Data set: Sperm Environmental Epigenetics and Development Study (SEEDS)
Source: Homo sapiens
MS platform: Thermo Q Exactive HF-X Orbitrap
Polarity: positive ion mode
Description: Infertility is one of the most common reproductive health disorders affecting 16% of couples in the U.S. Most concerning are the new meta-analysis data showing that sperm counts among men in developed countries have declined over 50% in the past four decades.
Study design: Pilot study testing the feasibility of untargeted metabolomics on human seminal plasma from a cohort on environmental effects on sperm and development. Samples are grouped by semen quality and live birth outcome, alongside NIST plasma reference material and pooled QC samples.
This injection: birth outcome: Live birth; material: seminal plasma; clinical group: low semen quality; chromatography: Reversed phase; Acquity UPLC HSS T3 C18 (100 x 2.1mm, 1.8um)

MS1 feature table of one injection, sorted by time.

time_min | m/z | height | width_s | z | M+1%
4.34 | 361.661 | 3.8e6 | 8 | - | -
4.34 | 476.223 | 3.6e6 | 7 | - | -
4.34 | 365.403 | 3.0e6 | 7 | - | -
4.34 | 486.532 | 2.7e6 | 8 | - | -
4.34 | 201.123 | 2.4e6 | 10 | - | -
4.34 | 550.963 | 1.9e6 | 7 | - | -
4.34 | 595.274 | 1.4e6 | 5 | - | -
4.34 | 513.788 | 1.3e6 | 7 | - | -
4.36 | 482.249 | 1.2e7 | 7 | - | -
4.36 | 481.998 | 1.1e7 | 5 | 2 | 57
4.36 | 517.244 | 1.1e7 | 5 | - | -
4.36 | 642.329 | 6.8e6 | 7 | 3 | 115
4.36 | 337.851 | 2.6e6 | 5 | - | -
4.36 | 457.903 | 2.6e6 | 12 | - | -
4.39 | 84.381 | 1.0e7 | 4 | - | -
4.39 | 84.464 | 5.5e6 | 7 | - | -
4.39 | 84.465 | 3.5e6 | 7 | - | -
4.39 | 337.194 | 2.5e6 | 4 | - | -
4.39 | 126.445 | 2.5e6 | 7 | - | -
4.39 | 442.277 | 2.1e6 | 4 | - | -
4.39 | 126.447 | 1.5e6 | 7 | - | -
4.39 | 532.247 | 1.2e6 | 5 | - | -
4.39 | 126.571 | 1.1e6 | 5 | - | -
4.41 | 350.178 | 1.6e7 | 7 | 3 | 44
4.41 | 516.782 | 1.4e7 | 7 | 2 | 47
4.41 | 84.381 | 9.7e6 | 5 | - | -
4.41 | 462.732 | 8.5e6 | 4 | - | -
4.41 | 355.502 | 6.8e6 | 7 | 3 | 52
4.41 | 355.166 | 5.5e6 | 7 | - | -
4.41 | 527.773 | 5.1e6 | 5 | - | -
4.41 | 386.227 | 2.6e6 | 7 | - | -
4.41 | 391.547 | 2.3e6 | 7 | 3 | 60
4.41 | 532.750 | 1.4e6 | 5 | - | -
4.41 | 505.764 | 1.2e6 | 5 | - | -
4.43 | 520.998 | 1.2e7 | 5 | 2 | 60
4.43 | 521.249 | 1.0e7 | 4 | - | -
4.43 | 457.568 | 4.7e6 | 11 | - | -
4.43 | 524.764 | 2.5e6 | 7 | - | -
4.43 | 470.971 | 9.6e5 | 7 | - | -
4.46 | 639.794 | 2.2e7 | 4 | 2 | 63
4.46 | 674.329 | 1.6e7 | 5 | - | -
4.46 | 247.129 | 8.3e6 | 7 | - | -
4.46 | 656.301 | 3.3e6 | 5 | 3 | 97
4.46 | 492.729 | 1.6e6 | 9 | 2 | 67
4.46 | 350.680 | 1.5e6 | 7 | - | -
4.46 | 361.185 | 9.4e5 | 5 | - | -
4.48 | 227.079 | 2.5e7 | 5 | - | -
4.48 | 416.614 | 1.9e7 | 4 | - | -
4.48 | 581.273 | 1.8e7 | 5 | - | -
4.48 | 552.762 | 1.8e7 | 5 | - | -
4.48 | 117.057 | 1.2e7 | 4 | - | -
4.48 | 91.054 | 7.2e6 | 5 | - | -
4.48 | 468.244 | 4.4e6 | 5 | - | -
4.48 | 627.625 | 1.8e6 | 7 | - | -
4.50 | 439.542 | 1.2e7 | 4 | - | -
4.52 | 385.256 | 2.3e6 | 15 | - | -
4.54 | 482.997 | 2.5e7 | 5 | - | -
4.54 | 116.071 | 2.5e7 | 4 | - | -
4.54 | 571.280 | 1.1e7 | 7 | 3 | 81
4.54 | 520.989 | 8.9e6 | 5 | 2 | 63
4.54 | 521.239 | 8.4e6 | 5 | - | -
4.54 | 433.193 | 8.0e6 | 5 | - | -
4.54 | 694.316 | 7.0e6 | 5 | 3 | 132
4.54 | 963.483 | 3.9e6 | 5 | 2 | 87
4.54 | 491.982 | 3.9e6 | 5 | - | -
4.54 | 649.985 | 3.2e6 | 5 | 3 | 90
4.54 | 491.731 | 3.1e6 | 5 | 2 | 51
4.54 | 495.724 | 2.9e6 | 5 | 2 | 42
4.54 | 187.144 | 2.8e6 | 7 | - | -
4.54 | 495.975 | 2.6e6 | 5 | - | -
4.54 | 428.711 | 2.4e6 | 7 | - | -
4.54 | 71.405 | 1.9e6 | 7 | - | -
4.54 | 71.442 | 1.7e6 | 7 | - | -
4.54 | 464.180 | 1.7e6 | 8 | - | -
4.54 | 499.732 | 1.6e6 | 5 | - | -
4.54 | 749.332 | 1.4e6 | 8 | - | -
4.54 | 428.963 | 1.4e6 | 7 | - | -
4.54 | 495.473 | 1.1e6 | 5 | - | -
4.54 | 660.295 | 1.0e6 | 5 | 3 | 93
4.54 | 120.559 | 9.8e5 | 5 | - | -
4.56 | 86.096 | 1.2e7 | 5 | - | -
4.56 | 665.640 | 3.4e6 | 5 | - | -
4.56 | 499.481 | 3.0e6 | 7 | - | -
4.56 | 665.974 | 1.8e6 | 4 | - | -
4.59 | 575.273 | 5.1e6 | 5 | - | -
4.59 | 120.066 | 2.8e6 | 9 | - | -
4.61 | 555.547 | 2.9e7 | 7 | 2 | 74
4.61 | 454.191 | 2.7e7 | 4 | - | -
4.61 | 201.123 | 2.2e7 | 4 | - | -
4.61 | 124.039 | 1.4e7 | 6 | - | -
4.61 | 552.250 | 7.4e6 | 8 | - | -
4.61 | 639.794 | 4.9e6 | 4 | - | -
4.61 | 521.245 | 1.8e6 | 8 | - | -
4.61 | 96.044 | 1.2e6 | 7 | - | -
4.63 | 243.568 | 1.7e7 | 4 | - | -
4.63 | 457.302 | 9.9e6 | 10 | 1 | 24
4.63 | 70.065 | 2.2e6 | 7 | - | -
4.63 | 161.012 | 2.1e6 | 24 | - | -
4.65 | 145.050 | 3.9e6 | 181 | - | -
4.65 | 237.079 | 3.9e6 | 441 | 1 | 11
4.65 | 116.073 | 1.7e6 | 11 | - | -
4.68 | 273.118 | 4.2e6 | 8 | - | -
4.68 | 85.028 | 2.8e6 | 7 | - | -
4.68 | 132.045 | 2.3e6 | 7 | - | -
4.68 | 87.100 | 2.2e6 | 14 | - | -
4.68 | 229.372 | 2.0e6 | 10 | - | -
4.68 | 120.981 | 1.9e6 | 11 | - | -
4.68 | 137.060 | 1.5e6 | 7 | - | -
4.68 | 212.128 | 1.1e6 | 15 | - | -
4.70 | 116.986 | 2.5e7 | 12 | - | -
4.70 | 230.152 | 1.1e7 | 14 | 1 | 12
4.70 | 479.284 | 9.4e6 | 11 | 1 | 21
4.70 | 427.558 | 2.8e6 | 4 | - | -
4.70 | 228.938 | 2.7e6 | 11 | - | -
4.70 | 413.224 | 9.4e5 | 7 | - | -
4.72 | 229.162 | 8.9e6 | 10 | - | -
4.72 | 549.246 | 2.3e6 | 7 | - | -
4.72 | 486.899 | 1.2e6 | 7 | - | -
4.75 | 380.884 | 2.7e7 | 6 | - | -
4.75 | 474.731 | 9.3e6 | 7 | - | -
4.75 | 229.149 | 5.7e6 | 6 | - | -
4.77 | 517.752 | 2.4e7 | 4 | - | -
4.77 | 556.044 | 2.2e7 | 4 | - | -
4.77 | 555.793 | 2.0e7 | 7 | - | -
4.77 | 688.998 | 1.7e7 | 4 | - | -
4.77 | 343.630 | 5.4e6 | 4 | - | -
4.77 | 187.094 | 3.6e6 | 4 | - | -
4.77 | 596.893 | 2.4e6 | 6 | - | -
4.77 | 221.642 | 1.8e6 | 10 | - | -
4.77 | 597.091 | 1.7e6 | 15 | - | -
4.77 | 324.188 | 1.0e6 | 10 | - | -
4.80 | 104.107 | 1.2e7 | 77 | - | -
4.80 | 188.071 | 6.9e6 | 6 | - | -
4.80 | 542.019 | 5.4e6 | 7 | - | -
4.80 | 541.768 | 4.7e6 | 6 | 2 | 61
4.80 | 277.650 | 4.7e6 | 7 | 2 | 20
4.80 | 441.248 | 4.0e6 | 4 | - | -
4.80 | 441.499 | 4.0e6 | 6 | - | -
4.80 | 520.261 | 2.5e6 | 10 | - | -
4.80 | 520.010 | 2.1e6 | 7 | 2 | 62
4.80 | 147.113 | 1.6e6 | 4 | - | -
4.80 | 181.084 | 1.0e6 | 28 | - | -
4.82 | 452.909 | 1.6e7 | 4 | - | -
4.82 | 622.915 | 7.1e6 | 6 | - | -
4.82 | 623.115 | 5.9e6 | 7 | - | -
4.82 | 102.970 | 4.4e6 | 58 | - | -
4.82 | 622.714 | 4.2e6 | 7 | 1 | 24
4.82 | 623.316 | 3.7e6 | 8 | - | -
4.82 | 581.253 | 3.2e6 | 7 | 3 | 126
4.82 | 519.430 | 2.6e6 | 8 | - | -
4.82 | 623.516 | 2.5e6 | 7 | - | -
4.82 | 778.392 | 2.2e6 | 10 | - | -
4.82 | 519.264 | 2.1e6 | 7 | - | -
4.82 | 778.642 | 1.8e6 | 7 | - | -
4.84 | 522.868 | 2.8e7 | 4 | - | -
4.84 | 522.467 | 2.2e7 | 4 | - | -
4.84 | 652.831 | 1.9e7 | 4 | 2 | 117
4.84 | 523.068 | 1.3e7 | 4 | - | -
4.84 | 653.584 | 1.2e7 | 4 | - | -
4.84 | 376.171 | 9.6e6 | 7 | - | -
4.84 | 870.441 | 5.6e6 | 4 | 3 | 83
4.84 | 523.269 | 5.2e6 | 4 | - | -
4.84 | 435.724 | 3.0e6 | 5 | - | -
4.84 | 432.889 | 1.4e6 | 5 | - | -
4.84 | 269.222 | 1.1e6 | 14 | - | -
4.86 | 229.119 | 5.6e6 | 4 | - | -
4.86 | 552.242 | 2.1e6 | 5 | 3 | 89
4.86 | 268.214 | 1.2e6 | 18 | - | -
4.86 | 423.235 | 9.6e5 | 10 | - | -
4.88 | 149.012 | 2.1e7 | 15 | - | -
4.88 | 186.124 | 2.3e6 | 5 | - | -
4.88 | 211.144 | 1.6e6 | 68 | - | -
4.88 | 627.802 | 9.2e5 | 8 | - | -
4.91 | 418.870 | 4.9e6 | 7 | 3 | 64
4.91 | 746.362 | 9.2e5 | 12 | - | -
4.93 | 556.043 | 1.7e7 | 6 | - | -
4.93 | 432.209 | 1.5e7 | 4 | - | -
4.93 | 555.793 | 1.2e7 | 8 | - | -
4.93 | 268.152 | 3.7e6 | 4 | - | -
4.93 | 120.981 | 2.0e6 | 39 | - | -
4.93 | 750.346 | 1.2e6 | 5 | - | -
4.96 | 517.497 | 2.3e7 | 6 | - | -
4.96 | 517.246 | 2.3e7 | 6 | 2 | 63
4.96 | 85.028 | 5.5e6 | 6 | - | -
4.96 | 689.326 | 5.3e6 | 6 | 1 | 70
4.96 | 187.097 | 4.8e6 | 6 | - | -
4.96 | 786.381 | 3.0e6 | 6 | - | -
4.96 | 655.318 | 2.1e6 | 9 | - | -
4.96 | 655.485 | 2.1e6 | 6 | - | -
4.98 | 136.076 | 1.0e7 | 6 | - | -
4.98 | 182.081 | 4.0e6 | 6 | - | -
4.98 | 642.332 | 2.2e6 | 4 | - | -
4.98 | 91.054 | 2.1e6 | 6 | - | -
4.98 | 165.055 | 2.0e6 | 4 | - | -
4.98 | 123.117 | 9.3e5 | 218 | - | -
5.00 | 157.084 | 1.4e7 | 6 | - | -
5.00 | 690.668 | 9.0e6 | 6 | - | -
5.00 | 828.400 | 6.9e6 | 6 | - | -
5.00 | 828.801 | 5.5e6 | 6 | - | -
5.00 | 351.145 | 5.1e6 | 6 | - | -
5.00 | 592.145 | 3.7e6 | 4 | - | -
5.00 | 631.549 | 3.2e6 | 6 | - | -
5.00 | 828.200 | 3.1e6 | 6 | 1 | 73
5.00 | 631.799 | 2.1e6 | 6 | - | -
5.00 | 135.102 | 1.6e6 | 6 | - | -
5.03 | 116.986 | 2.9e7 | 57 | - | -
5.03 | 149.012 | 2.6e7 | 9 | - | -
5.03 | 828.601 | 6.5e6 | 6 | - | -
5.03 | 690.501 | 6.4e6 | 6 | 3 | 99
5.03 | 153.128 | 4.0e6 | 395 | - | -
5.03 | 691.002 | 3.6e6 | 6 | - | -
5.03 | 829.002 | 3.5e6 | 6 | - | -
5.03 | 592.002 | 2.0e6 | 6 | - | -
5.03 | 613.510 | 1.8e6 | 6 | - | -
5.03 | 554.780 | 1.4e6 | 6 | - | -
5.03 | 441.494 | 1.3e6 | 15 | - | -
5.03 | 441.745 | 1.1e6 | 13 | - | -
5.03 | 766.886 | 1.0e6 | 7 | - | -
5.05 | 398.719 | 1.2e7 | 7 | - | -
5.05 | 134.997 | 1.2e7 | 37 | - | -
5.05 | 139.073 | 9.5e6 | 34 | 1 | 7
5.05 | 91.039 | 6.2e6 | 86 | - | -
5.05 | 592.289 | 3.6e6 | 7 | - | -
5.05 | 487.255 | 2.8e6 | 9 | 3 | 58
5.05 | 585.106 | 1.5e6 | 7 | - | -
5.05 | 730.128 | 1.5e6 | 6 | - | -
5.08 | 584.504 | 7.3e6 | 9 | - | -
5.08 | 584.705 | 5.1e6 | 7 | - | -
5.08 | 584.304 | 4.8e6 | 9 | - | -
5.08 | 584.906 | 3.4e6 | 7 | - | -
5.08 | 730.379 | 2.8e6 | 7 | - | -
5.08 | 487.088 | 2.4e6 | 6 | 3 | 116
5.08 | 730.629 | 2.2e6 | 10 | - | -
5.10 | 381.212 | 6.3e6 | 6 | - | -
5.10 | 628.520 | 1.5e6 | 19 | - | -
5.10 | 628.321 | 1.1e6 | 9 | - | -
5.12 | 149.012 | 2.6e7 | 15 | - | -
5.12 | 140.068 | 3.5e6 | 16 | - | -
5.12 | 425.202 | 2.4e6 | 7 | - | -
5.15 | 802.909 | 1.9e7 | 7 | 2 | 154
5.15 | 459.379 | 1.1e7 | 6 | - | -
5.15 | 459.523 | 1.1e7 | 6 | - | -
5.15 | 459.236 | 6.6e6 | 6 | - | -
5.15 | 459.666 | 5.3e6 | 6 | - | -
5.15 | 114.091 | 4.1e6 | 7 | - | -
5.15 | 71.413 | 3.8e6 | 6 | - | -
5.15 | 71.435 | 3.5e6 | 6 | - | -
5.15 | 808.655 | 3.4e6 | 6 | - | -
5.15 | 653.513 | 2.9e6 | 6 | - | -
5.15 | 459.809 | 2.8e6 | 6 | - | -
5.15 | 808.906 | 2.8e6 | 6 | - | -
5.15 | 650.517 | 2.6e6 | 17 | - | -
5.15 | 653.312 | 2.3e6 | 6 | - | -
5.15 | 71.390 | 2.2e6 | 6 | - | -
5.15 | 71.457 | 2.1e6 | 6 | - | -
5.15 | 786.578 | 1.9e6 | 7 | - | -
5.15 | 653.713 | 1.9e6 | 7 | - | -
5.15 | 786.779 | 1.5e6 | 6 | - | -
5.15 | 655.649 | 1.5e6 | 6 | - | -
5.15 | 675.139 | 1.5e6 | 7 | - | -
5.15 | 808.404 | 1.5e6 | 6 | - | -
5.15 | 655.816 | 1.2e6 | 6 | - | -
5.15 | 814.151 | 1.1e6 | 6 | - | -
5.18 | 491.770 | 1.8e7 | 8 | 2 | 52
5.18 | 812.645 | 1.0e6 | 15 | - | -
5.20 | 460.993 | 2.4e7 | 5 | - | -
5.20 | 261.131 | 6.8e6 | 6 | - | -
5.20 | 555.276 | 4.0e6 | 6 | - | -
5.20 | 555.026 | 2.4e6 | 12 | 2 | 89
5.20 | 718.850 | 1.8e6 | 6 | - | -
5.20 | 739.698 | 1.3e6 | 6 | 3 | 88
5.20 | 806.188 | 1.1e6 | 6 | - | -
5.23 | 828.797 | 6.2e6 | 6 | - | -
5.23 | 690.832 | 5.5e6 | 6 | - | -
5.23 | 690.665 | 5.1e6 | 6 | 3 | 77
5.23 | 828.998 | 4.4e6 | 7 | - | -
5.23 | 829.198 | 3.0e6 | 7 | - | -
5.23 | 691.166 | 2.5e6 | 6 | - | -
5.23 | 592.142 | 2.3e6 | 6 | - | -
5.23 | 412.706 | 2.3e6 | 5 | - | -
5.23 | 828.396 | 2.1e6 | 6 | 1 | 79
5.23 | 592.285 | 2.0e6 | 6 | - | -
5.23 | 596.557 | 1.8e6 | 6 | - | -
5.23 | 130.159 | 1.4e6 | 15 | - | -
5.25 | 132.102 | 1.7e7 | 7 | - | -
5.25 | 828.597 | 5.7e6 | 9 | - | -
5.25 | 690.498 | 2.0e6 | 6 | - | -
5.25 | 592.429 | 1.9e6 | 6 | - | -
5.25 | 114.055 | 1.8e6 | 7 | - | -
5.25 | 506.283 | 1.7e6 | 6 | - | -
5.25 | 671.536 | 1.3e6 | 14 | - | -
5.25 | 557.292 | 1.2e6 | 7 | - | -
5.27 | 522.459 | 2.7e7 | 4 | - | -
5.27 | 522.860 | 2.4e7 | 4 | - | -
5.27 | 653.574 | 2.0e7 | 4 | - | -
5.27 | 617.117 | 4.4e6 | 7 | - | -
5.27 | 514.432 | 3.9e6 | 9 | - | -
5.27 | 617.317 | 3.6e6 | 7 | - | -
5.27 | 616.916 | 3.3e6 | 4 | - | -
5.27 | 545.888 | 3.3e6 | 9 | - | -
5.27 | 545.688 | 3.2e6 | 4 | - | -
5.27 | 514.265 | 2.5e6 | 4 | 3 | 105
5.27 | 617.517 | 2.1e6 | 7 | - | -
5.27 | 628.718 | 2.1e6 | 10 | - | -
5.27 | 771.145 | 1.8e6 | 6 | - | -
5.27 | 628.918 | 1.7e6 | 10 | - | -
5.27 | 545.487 | 1.5e6 | 6 | - | -
5.27 | 514.766 | 1.4e6 | 10 | - | -
5.27 | 665.934 | 1.2e6 | 7 | - | -
5.27 | 665.735 | 1.1e6 | 16 | - | -
5.30 | 803.405 | 2.9e7 | 9 | 2 | 51
5.30 | 590.031 | 1.7e7 | 7 | - | -
5.30 | 590.282 | 1.3e7 | 7 | - | -
5.30 | 804.157 | 7.1e6 | 7 | - | -
5.30 | 459.377 | 3.8e6 | 6 | - | -
5.30 | 653.911 | 1.8e6 | 15 | - | -
5.30 | 675.336 | 1.3e6 | 10 | - | -
5.30 | 675.536 | 1.2e6 | 12 | - | -
5.32 | 803.656 | 2.5e7 | 7 | 1 | 4
5.32 | 643.527 | 2.5e7 | 7 | - | -
5.32 | 643.727 | 1.1e7 | 7 | - | -
5.32 | 136.076 | 6.3e6 | 6 | - | -
5.32 | 459.520 | 6.0e6 | 7 | - | -
5.32 | 182.081 | 5.6e6 | 6 | - | -
5.32 | 459.663 | 5.5e6 | 7 | - | -
5.32 | 459.806 | 3.5e6 | 7 | - | -
5.32 | 71.434 | 2.8e6 | 7 | - | -
5.32 | 71.457 | 2.5e6 | 6 | - | -
5.32 | 408.176 | 2.3e6 | 8 | - | -
5.32 | 808.901 | 2.2e6 | 6 | 2 | 73
5.32 | 653.709 | 2.1e6 | 7 | - | -
5.32 | 459.949 | 1.8e6 | 12 | - | -
5.32 | 809.152 | 1.7e6 | 9 | - | -
5.32 | 650.715 | 1.7e6 | 7 | - | -
5.32 | 71.412 | 1.6e6 | 6 | - | -
5.32 | 71.479 | 1.5e6 | 6 | - | -
5.32 | 91.054 | 1.5e6 | 6 | - | -
5.32 | 816.886 | 1.0e6 | 23 | - | -
5.32 | 89.265 | 9.8e5 | 15 | - | -
5.37 | 149.012 | 2.7e7 | 20 | - | -
5.37 | 649.589 | 9.1e6 | 9 | - | -
5.37 | 649.338 | 7.0e6 | 8 | 2 | 85
5.37 | 519.872 | 6.7e6 | 8 | - | -
5.37 | 520.073 | 4.6e6 | 9 | - | -
5.37 | 422.201 | 4.1e6 | 5 | - | -
5.37 | 634.326 | 3.5e6 | 9 | - | -
5.37 | 590.311 | 2.0e6 | 5 | - | -
5.40 | 610.296 | 2.3e7 | 6 | 2 | 43
5.40 | 610.046 | 1.7e7 | 6 | 2 | 93
5.40 | 488.439 | 9.2e6 | 6 | - | -
5.40 | 488.238 | 8.0e6 | 6 | - | -
5.40 | 813.394 | 3.1e6 | 6 | - | -
5.40 | 718.680 | 1.3e6 | 8 | 3 | 106
5.40 | 862.415 | 1.2e6 | 8 | - | -
5.45 | 540.447 | 2.8e7 | 8 | 3 | 63
5.45 | 540.614 | 2.8e7 | 6 | - | -
5.45 | 180.065 | 2.6e7 | 6 | - | -
5.45 | 648.736 | 2.4e7 | 8 | - | -
5.45 | 648.134 | 2.3e7 | 8 | - | -
5.45 | 540.280 | 1.7e7 | 8 | 2 | 107
5.45 | 810.167 | 1.1e7 | 8 | 2 | 68
5.45 | 540.948 | 8.0e6 | 6 | - | -
5.45 | 809.917 | 6.7e6 | 8 | 2 | 131
5.45 | 463.527 | 5.2e6 | 5 | - | -
5.45 | 671.729 | 5.0e6 | 8 | - | -
5.45 | 671.930 | 4.8e6 | 6 | - | -
5.45 | 463.384 | 4.1e6 | 9 | - | -
5.45 | 672.131 | 2.7e6 | 8 | - | -
5.45 | 463.670 | 2.6e6 | 9 | - | -
5.45 | 463.240 | 2.4e6 | 6 | - | -
5.45 | 672.330 | 2.0e6 | 16 | - | -
5.45 | 203.051 | 1.3e6 | 6 | - | -
5.48 | 643.724 | 7.2e6 | 9 | - | -
5.48 | 549.265 | 3.2e6 | 7 | - | -
5.48 | 643.925 | 2.6e6 | 7 | - | -
5.48 | 804.403 | 2.2e6 | 7 | - | -
5.48 | 718.849 | 1.6e6 | 11 | 2 | 67
5.50 | 584.570 | 1.5e7 | 7 | - | -
5.50 | 514.262 | 2.4e6 | 8 | - | -
5.50 | 564.479 | 1.9e6 | 6 | - | -
5.50 | 705.348 | 1.8e6 | 6 | - | -
5.53 | 564.079 | 5.4e6 | 6 | - | -
5.53 | 704.847 | 4.8e6 | 6 | - | -
5.53 | 705.097 | 4.3e6 | 6 | - | -
5.53 | 564.279 | 4.2e6 | 6 | - | -
5.53 | 563.878 | 2.8e6 | 7 | - | -
5.55 | 190.050 | 1.9e7 | 6 | - | -
5.55 | 649.835 | 1.5e7 | 8 | 2 | 40
5.55 | 186.124 | 1.2e7 | 4 | - | -
5.55 | 519.868 | 8.8e6 | 8 | - | -
5.55 | 520.470 | 4.0e6 | 8 | - | -
5.55 | 141.102 | 2.8e6 | 10 | - | -
5.55 | 214.119 | 2.1e6 | 13 | - | -
5.55 | 313.187 | 1.8e6 | 11 | - | -
5.55 | 495.194 | 1.0e6 | 6 | - | -
5.55 | 124.039 | 9.2e5 | 19 | - | -
5.57 | 865.777 | 1.8e6 | 7 | 3 | 128
5.57 | 672.532 | 1.0e6 | 15 | - | -
5.59 | 120.081 | 2.1e7 | 6 | 1 | 9
5.59 | 649.584 | 1.2e7 | 8 | 2 | 106
